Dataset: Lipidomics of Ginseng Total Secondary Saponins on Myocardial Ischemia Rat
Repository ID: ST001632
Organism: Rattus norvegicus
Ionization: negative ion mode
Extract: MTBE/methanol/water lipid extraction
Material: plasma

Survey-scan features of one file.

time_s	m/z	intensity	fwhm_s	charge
702	723.419	7.0e3	4	1
702	719.514	5.8e3	4	1
702	901.547	2.2e3	19	-
704	714.509	1.1e4	4	-
704	725.434	1.0e4	4	-
704	752.454	9.1e3	4	1
704	822.530	8.5e3	4	-
704	665.381	6.3e3	4	-
704	733.447	5.9e3	4	-
704	806.498	5.7e3	4	-
704	479.357	4.7e3	8	-
704	505.352	4.1e3	7	-
704	651.340	3.3e3	4	-
705	764.524	1.1e4	4	1
705	939.644	1.0e4	12	1
705	643.399	8.7e3	4	1
705	843.504	7.2e3	4	-
705	670.418	6.5e3	4	-
705	829.512	3.9e3	4	-
705	633.438	2.9e3	5	-
705	845.582	2.6e3	5	-
705	836.563	2.3e3	14	-
705	685.529	2.1e3	8	-
705	883.536	1.9e3	5	-
706	803.510	1.2e4	7	1
706	825.550	1.1e4	4	-
706	1151.710	6.6e3	5	1
706	505.333	5.4e3	7	-
706	744.423	4.5e3	11	1
706	838.595	4.4e3	10	-
706	845.411	2.2e3	8	-
706	413.279	1.6e3	12	-
707	830.530	6.7e3	8	1
707	627.409	5.9e3	24	1
707	871.497	4.8e3	7	-
707	519.373	4.8e3	8	-
707	898.516	2.3e3	5	-
707	426.789	1.7e3	11	-
708	966.663	6.9e3	10	1
708	949.511	6.2e3	5	1
708	600.391	4.6e3	16	-
709	966.550	7.1e3	4	-
709	814.503	4.6e3	8	-
710	916.534	3.3e3	7	1
710	736.480	1.6e3	8	-
711	842.556	3.0e3	8	-
711	791.491	2.9e3	8	-
711	740.476	2.8e3	10	-
711	523.365	2.5e3	4	-
711	805.410	1.8e3	9	-
711	665.356	1.7e3	15	-
711	904.576	1.5e3	21	-
712	818.556	1.2e4	3	-
712	762.508	9.4e3	5	1
712	821.583	4.2e3	5	-
713	765.578	9.8e3	4	1
713	807.504	5.5e3	4	-
715	915.478	1.1e4	4	1
715	942.498	9.9e3	4	1
715	993.496	9.2e3	4	1
715	907.535	2.9e3	8	-
715	870.588	2.4e3	14	-
715	557.459	1.9e3	8	-
715	886.557	1.6e3	6	-
715	857.224	1.4e3	4	-
716	891.551	9.0e3	6	1
716	764.525	4.1e3	8	-
717	836.545	1.0e4	6	1
717	900.577	1.0e4	5	1
717	864.532	8.0e3	6	1
717	437.286	3.5e3	5	-
717	555.304	3.3e3	15	-
717	825.526	1.6e3	4	-
717	858.065	1.4e3	9	-
717	514.326	8.5e2	9	-
718	416.759	9.1e3	4	-
718	892.533	7.7e3	8	1
718	891.478	4.4e3	4	-
718	834.570	2.1e3	10	-
719	759.567	9.4e3	6	-
719	847.598	9.2e3	6	1
719	801.534	6.3e3	12	-
719	951.524	6.3e3	7	-
719	790.517	5.7e3	6	-
719	729.163	3.6e3	7	-
720	778.570	6.8e3	5	-
720	908.520	6.8e3	3	-
720	986.538	6.5e3	10	-
720	441.767	5.4e3	6	2
720	400.273	4.9e3	5	-
720	851.509	3.1e3	6	-
720	730.164	2.9e3	4	-
721	745.484	3.4e3	18	1
723	827.544	8.2e3	4	-
723	817.536	7.1e3	6	-
723	860.583	5.7e3	4	-
723	910.520	4.3e3	6	-
724	900.577	8.8e3	4	-
724	856.549	5.0e3	5	-
725	934.523	7.1e3	8	-
725	935.541	4.6e3	8	-
725	610.418	2.5e3	7	-
726	851.601	1.3e4	5	1
726	851.490	9.8e3	5	1
726	851.464	8.3e3	5	1
726	850.345	6.8e3	5	3
726	850.782	6.4e3	5	1
726	851.683	6.4e3	6	-
726	851.673	5.9e3	5	-
726	851.709	5.3e3	6	-
726	850.311	5.1e3	5	2
726	850.241	5.1e3	5	2
726	851.691	5.0e3	5	-
726	850.259	5.0e3	7	2
726	850.878	4.9e3	6	2
726	850.286	4.8e3	4	2
726	850.860	4.6e3	5	2
726	850.843	4.5e3	7	3
726	850.224	4.5e3	6	2
726	850.852	4.4e3	6	3
726	850.834	4.2e3	6	-
726	851.725	4.0e3	6	-
726	850.890	3.9e3	7	2
726	850.915	3.8e3	8	2
726	851.148	3.3e3	6	-
726	850.275	3.3e3	6	-
726	851.141	3.1e3	3	-
726	850.181	3.1e3	7	-
726	851.238	3.0e3	6	2
726	851.209	2.8e3	9	2
726	851.107	2.7e3	9	3
726	851.160	2.7e3	9	-
726	850.143	2.6e3	8	-
726	851.968	2.0e3	6	2
726	850.059	1.9e3	6	-
727	850.799	7.3e3	4	-
727	851.411	6.5e3	9	-
727	850.302	4.9e3	6	2
727	850.992	4.6e3	4	3
727	850.869	4.5e3	7	2
727	747.283	4.2e3	4	2
727	747.262	4.1e3	6	2
727	850.948	3.8e3	7	2
727	850.266	3.7e3	4	2
727	850.965	3.3e3	7	3
727	850.206	3.2e3	5	-
727	850.214	3.0e3	4	-
727	851.122	2.8e3	5	-
727	748.751	2.5e3	5	-
727	747.247	2.4e3	4	-
727	850.130	2.3e3	9	-
727	851.950	2.3e3	6	-
727	747.018	2.2e3	5	3
728	831.529	7.0e3	5	-
728	748.586	6.6e3	6	-
728	747.832	4.6e3	4	-
728	747.273	4.0e3	6	2
728	747.799	4.0e3	7	-
728	747.208	3.8e3	4	-
728	747.313	3.5e3	4	2
728	747.943	3.4e3	5	2
728	747.862	3.1e3	6	-
728	747.295	3.0e3	4	2
728	747.887	2.9e3	5	3
728	740.534	2.9e3	14	-
728	747.307	2.7e3	6	2
728	747.223	2.6e3	4	-
728	747.928	2.6e3	6	2
728	748.130	2.3e3	8	3
728	747.235	2.2e3	5	-
728	747.039	2.1e3	6	3
728	747.962	2.1e3	6	2
728	748.894	2.0e3	4	-
728	747.128	1.9e3	7	-
728	849.670	1.8e3	7	2
729	847.535	7.2e3	6	1
729	747.785	4.3e3	6	-
729	747.321	3.7e3	6	2
729	748.728	3.4e3	5	-
729	748.715	3.3e3	4	-
729	747.287	3.2e3	5	2
729	747.216	3.1e3	7	-
729	747.873	3.0e3	4	2
729	747.900	2.9e3	4	3
729	747.158	2.6e3	4	-
729	748.696	2.5e3	5	-
729	747.199	2.5e3	6	-
729	747.117	1.6e3	5	-
730	786.577	8.1e3	7	-
730	820.572	6.4e3	4	-
730	869.556	5.7e3	12	-
730	747.184	2.6e3	6	-
731	739.534	6.2e3	7	-
731	790.539	4.3e3	6	-
733	413.787	8.1e3	8	-
733	920.566	4.8e3	6	-
734	885.256	5.9e3	8	2
734	910.523	5.3e3	5	-
735	766.541	9.5e3	5	-
735	826.358	9.1e3	4	3
735	826.333	8.0e3	4	3
735	886.652	7.9e3	6	-
735	885.830	6.8e3	4	2
735	885.804	6.8e3	6	2
735	885.844	6.3e3	6	2
735	826.311	5.8e3	4	3
735	885.930	5.5e3	4	3
735	826.286	5.4e3	4	2
735	826.894	5.3e3	4	-
735	826.959	4.5e3	4	2
735	885.213	4.5e3	9	-
735	885.187	4.3e3	7	-
735	886.106	4.3e3	4	-
735	826.879	4.1e3	5	-
735	826.131	4.0e3	5	-
735	825.546	2.9e3	6	-
736	885.816	8.5e3	6	-
736	885.774	7.9e3	4	-
736	885.854	7.5e3	6	-
736	885.276	7.0e3	6	2
736	886.025	6.4e3	5	-
736	886.399	6.0e3	5	-
736	885.915	6.0e3	4	2
736	826.770	5.4e3	7	-
736	886.147	5.4e3	10	3
736	885.900	5.1e3	7	3
736	886.166	4.7e3	6	-
736	826.253	4.7e3	10	2
736	826.923	4.6e3	4	2
736	884.998	4.0e3	5	3
736	826.175	3.9e3	4	-
736	827.722	3.3e3	7	-
737	828.546	7.9e3	16	-
737	855.585	6.7e3	13	-
737	826.803	5.3e3	6	-
737	827.784	4.4e3	10	-
737	849.612	4.4e3	8	-
738	803.990	3.2e3	4	-
738	885.128	3.2e3	5	-
738	885.067	2.9e3	5	-
739	802.358	1.2e4	5	3
739	802.346	1.2e4	5	3
739	803.662	1.0e4	5	-
739	802.796	9.0e3	3	1
739	802.314	8.9e3	3	3
739	803.670	8.3e3	5	-
739	802.765	7.9e3	4	1
739	802.298	7.9e3	5	2
739	802.264	7.6e3	5	2
739	802.276	7.4e3	4	2
739	802.283	6.8e3	6	2
739	802.308	6.8e3	5	2
739	802.252	6.4e3	4	2
739	802.245	6.2e3	4	2
739	802.037	5.9e3	3	3
739	802.867	5.6e3	5	-
739	802.836	5.1e3	5	1
739	802.820	4.7e3	6	1
739	801.950	4.7e3	7	3
739	801.840	4.6e3	4	3
739	803.822	4.6e3	6	-
739	803.894	4.5e3	4	-
739	802.200	4.4e3	4	-
739	802.067	4.4e3	7	-
739	804.711	4.3e3	6	-
739	802.052	3.9e3	6	-
739	802.129	3.5e3	8	-
739	802.011	3.4e3	7	-
739	801.904	2.7e3	6	3
740	742.541	8.3e3	5	-
740	802.144	7.3e3	4	-
740	802.269	6.4e3	6	2
740	802.193	6.0e3	6	-
740	802.169	5.3e3	5	-
740	802.898	4.2e3	6	-
741	810.530	9.8e3	7	-
741	825.614	6.6e3	9	-
741	841.571	6.5e3	4	-
743	426.288	1.1e4	9	2
743	414.293	9.4e3	5	-
743	920.564	8.5e3	5	-
743	760.515	7.0e3	9	-
743	829.617	6.1e3	5	-
743	829.739	3.4e3	7	-
744	842.548	6.4e3	8	-
744	860.520	4.8e3	5	-
745	443.783	1.3e4	4	-
745	955.554	1.2e4	4	-
745	908.563	1.2e4	4	-
746	866.592	1.2e4	10	1
746	555.304	1.1e4	15	-
746	830.545	5.4e3	4	-
747	740.525	9.1e3	7	-
747	841.558	8.8e3	4	-
747	762.566	6.2e3	5	-
747	879.264	3.4e3	4	2
748	962.554	1.2e4	5	-
748	879.429	5.2e3	5	-
748	406.290	4.8e3	6	-
748	878.845	4.5e3	5	1
748	878.836	4.2e3	4	2
748	879.463	4.0e3	6	-
748	878.883	3.5e3	5	2
748	878.316	3.2e3	5	2
748	878.233	2.9e3	4	-
748	879.133	2.7e3	5	3
748	879.006	2.7e3	4	-
748	879.044	2.6e3	6	3
749	936.551	8.9e3	4	-
749	918.606	5.4e3	6	-
749	878.893	5.3e3	7	2
749	878.808	4.7e3	8	1
749	878.865	4.4e3	4	2
749	878.992	4.2e3	4	3
749	879.454	4.1e3	6	-
749	879.749	3.6e3	4	-
749	878.967	3.4e3	6	2
749	878.911	3.2e3	4	3
749	878.251	3.2e3	5	-
749	878.165	2.6e3	7	1
750	884.564	8.9e3	6	-
750	871.563	7.1e3	4	-
751	828.560	6.8e3	4	-
752	836.518	3.5e3	7	-
752	880.669	2.3e3	6	-
753	881.556	2.4e3	6	-
754	440.304	8.9e3	5	-
754	949.673	3.7e3	13	-
754	864.571	4.4e3	11	-
755	854.903	1.3e4	5	2
755	854.330	1.2e4	7	2
755	855.723	1.2e4	5	-
755	854.876	1.2e4	7	2
755	854.949	1.2e4	4	2
755	854.339	1.1e4	5	2
755	854.915	1.1e4	4	2
755	854.886	1.1e4	5	3
755	855.433	1.1e4	5	3
755	854.313	1.1e4	8	2
755	854.923	1.1e4	5	3
755	855.017	1.1e4	4	3
755	854.970	1.0e4	4	3
755	854.961	1.0e4	5	3
755	854.295	9.9e3	7	2
755	854.261	8.9e3	5	-
755	854.278	8.9e3	4	-
755	855.134	8.9e3	4	3
755	854.238	8.9e3	5	-
755	855.045	8.8e3	7	3
755	854.940	8.8e3	5	3
755	854.269	8.6e3	6	-
755	855.292	8.5e3	7	3
755	855.160	8.5e3	5	3
755	854.999	8.4e3	5	3
755	855.275	8.4e3	4	3
755	854.983	8.2e3	7	3
755	855.195	7.9e3	8	-
755	855.026	7.6e3	5	3
755	854.146	7.4e3	5	-
755	855.150	7.3e3	8	3
755	855.222	7.1e3	4	2
755	855.178	7.0e3	9	-
755	855.080	6.7e3	7	3
755	854.178	6.7e3	6	-
755	854.109	6.6e3	4	-
755	854.079	6.2e3	10	-
755	855.924	6.0e3	9	2
755	855.967	5.0e3	5	-
755	854.119	4.9e3	4	-
755	853.982	4.2e3	7	3
755	854.024	3.6e3	6	-
755	804.468	2.9e3	4	-
755	804.404	2.1e3	5	-
756	854.867	1.2e4	4	2
756	854.932	1.1e4	7	3
756	855.009	1.1e4	4	3
756	854.992	1.1e4	5	3
756	854.225	9.6e3	5	1
756	855.248	8.6e3	5	2
756	855.186	7.9e3	4	-
756	855.167	7.7e3	5	3
756	893.601	7.4e3	7	-
756	855.212	6.9e3	6	-
756	855.867	6.4e3	4	2
756	854.194	6.2e3	4	-
756	854.162	5.9e3	6	-
756	853.966	5.5e3	5	3
756	854.041	4.6e3	7	-
756	854.048	4.4e3	4	-
757	863.567	8.5e3	7	-
757	862.598	6.5e3	4	-
757	794.570	6.0e3	6	-
758	830.046	5.3e3	4	3
759	830.796	1.3e4	6	-
759	831.700	1.2e4	7	-
759	830.379	1.1e4	5	3
759	830.337	9.3e3	5	2
759	830.346	9.2e3	7	2
759	830.320	9.0e3	7	2
759	830.887	8.8e3	6	2
